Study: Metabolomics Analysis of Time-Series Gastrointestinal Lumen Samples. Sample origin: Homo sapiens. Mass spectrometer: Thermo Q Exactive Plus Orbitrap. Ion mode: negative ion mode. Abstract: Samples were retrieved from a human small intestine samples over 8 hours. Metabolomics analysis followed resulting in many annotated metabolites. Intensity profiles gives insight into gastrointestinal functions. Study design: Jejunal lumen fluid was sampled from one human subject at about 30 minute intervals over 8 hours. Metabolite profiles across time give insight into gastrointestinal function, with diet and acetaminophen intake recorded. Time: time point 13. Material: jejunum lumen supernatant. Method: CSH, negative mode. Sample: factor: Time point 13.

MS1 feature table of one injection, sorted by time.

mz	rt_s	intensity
440.2841	224	1.2e5
419.3175	225	3.7e5
396.9291	225	2.2e5
116.9708	225	1.5e5
334.1056	225	1.1e5
146.0231	225	1.0e5
404.8959	225	9.8e4
135.0341	226	2.7e5
212.0515	226	2.3e5
287.9103	226	9.9e4
276.9418	226	9.2e4
474.8514	226	9.0e4
137.0258	226	2.1e5
369.2521	226	1.9e5
407.2820	226	8.7e5
765.5140	226	6.9e5
485.2590	226	3.7e5
379.2814	226	2.1e5
643.5686	226	2.0e5
496.3446	226	1.5e5
142.9773	226	9.7e4
631.4922	227	2.6e5
335.0760	227	2.1e5
211.2257	227	2.1e5
212.0991	227	2.0e5
115.9190	227	1.2e5
310.9010	228	2.1e5
209.0032	228	1.1e5
279.2318	228	2.1e5
215.0804	228	1.1e5
292.8903	229	2.4e5
873.5319	229	1.6e5
142.0187	229	3.7e5
213.0213	230	1.6e5
140.9996	230	8.2e5
624.4096	230	3.5e5
561.4142	230	2.5e5
648.3677	230	2.3e5
445.3521	230	2.0e5
609.3905	230	1.9e5
559.3055	230	1.1e5
878.5117	231	1.6e5
607.4198	231	9.5e5
796.5096	231	8.7e5
298.1288	231	1.7e5
199.1692	231	1.4e5
557.4556	231	7.2e5
449.3106	231	6.6e5
433.3335	231	4.9e5
178.6263	231	3.9e5
178.6312	231	2.0e5
555.4398	231	2.0e5
344.1342	231	1.7e5
178.8773	231	1.6e5
287.9932	231	1.5e5
633.5077	231	1.4e5
491.3575	232	9.4e5
822.5239	232	3.6e5
198.0580	232	2.6e5
185.1302	232	2.4e5
185.1352	232	1.5e5
293.1747	232	7.0e5
417.3357	232	2.7e5
212.0957	233	2.2e5
116.9269	233	1.9e5
269.2478	233	1.6e5
157.0854	233	1.4e5
115.9190	233	1.3e5
334.1053	233	1.2e5
409.2895	233	1.1e5
633.4353	234	8.9e5
619.4196	234	1.3e5
559.4712	234	3.2e5
287.9103	234	1.2e5
411.3830	235	3.6e5
288.9077	235	2.7e5
159.9740	235	1.9e5
445.2199	236	2.4e5
714.5658	236	1.9e5
297.9965	236	1.7e5
211.0660	236	1.0e5
404.8957	237	9.8e4
286.9108	237	5.6e5
702.5056	237	1.2e5
227.2005	237	9.1e4
796.5234	238	4.3e5
292.8904	238	2.5e5
116.9708	238	1.4e5
382.9137	238	1.4e5
336.9629	238	1.1e5
246.9799	238	1.0e5
240.9446	238	9.5e4
233.9229	238	2.1e5
310.9010	238	2.0e5
370.8671	238	1.2e5
913.5816	238	4.3e5
212.0958	238	2.1e5
213.0890	238	1.5e5
486.8986	238	1.1e5
771.5164	239	5.0e5
336.9086	239	1.3e5
414.8859	239	1.2e5
951.5738	239	6.6e5
268.9003	239	9.7e4
766.5386	239	9.2e4
915.5967	240	7.8e5
209.9333	240	1.0e5
135.0342	240	2.7e5
142.0394	240	9.9e4
126.9996	241	7.3e5
720.5223	241	1.9e5
623.4493	241	9.1e5
746.5380	241	6.1e5
609.4353	241	1.6e5
440.2841	241	1.0e5
212.9260	242	3.2e5
211.2262	242	2.5e5
148.1115	242	1.6e5
618.4356	243	2.5e5
442.3962	243	2.4e5
465.3929	243	2.2e5
305.0221	243	1.8e5
218.0051	243	1.5e5
226.0895	243	1.4e5
156.9794	243	1.1e5
139.0054	243	7.0e5
358.1499	243	5.6e5
492.3603	243	4.7e5
419.3183	243	4.1e5
166.0314	243	3.2e5
450.3132	243	3.0e5
311.1675	243	2.7e5
393.2832	243	2.6e5
394.2613	243	2.5e5
344.1342	243	2.2e5
220.0189	243	1.9e5
316.1030	243	1.8e5
230.0478	243	1.6e5
672.4139	243	1.5e5
196.0236	243	1.3e5
780.5283	243	1.2e5
264.0157	243	1.2e5
158.8665	243	9.2e4
386.3414	243	2.6e5
202.9860	243	2.3e5
118.0282	243	2.0e5
299.0050	243	1.9e5
304.2060	243	1.8e5
279.2318	243	1.8e5
291.0065	243	1.7e5
849.5317	243	1.4e5
294.1784	243	1.1e5
212.0466	244	2.0e5
638.4254	244	7.5e5
445.3522	244	2.6e5
649.4297	244	2.3e5
298.1288	244	2.2e5
158.8627	244	2.0e5
213.0188	244	1.6e5
434.3369	244	1.6e5
358.9448	244	1.4e5
409.2433	244	1.3e5
575.4297	245	5.9e5
152.8516	245	1.8e5
728.5216	245	1.6e5
116.0238	245	1.3e5
212.9264	245	3.0e5
213.1332	245	1.6e5
156.9957	245	1.2e5
212.0481	246	1.6e5
215.0806	246	1.2e5
209.0033	246	1.2e5
116.9269	247	1.4e5
286.9108	247	5.6e5
793.5451	247	7.7e5
833.5166	247	6.4e5
351.3256	247	4.4e5
425.3624	247	1.7e5
446.2224	247	1.0e5
288.9076	248	3.1e5
297.9965	248	1.6e5
297.1520	248	1.2e5
240.9444	249	9.6e4
212.0516	249	2.5e5
116.9708	249	1.4e5
268.9004	249	1.3e5
227.2006	249	1.2e5
426.9319	249	9.5e4
447.2168	250	1.8e5
370.2425	250	1.6e5
798.5255	250	2.5e5
155.9454	250	2.0e5
559.4711	250	1.7e5
648.3691	250	1.4e5
212.0432	250	1.2e5
292.9447	250	1.1e5
114.9346	250	1.0e5
1036.6394	251	1.6e5
374.8932	252	1.2e5
262.0199	252	2.2e5
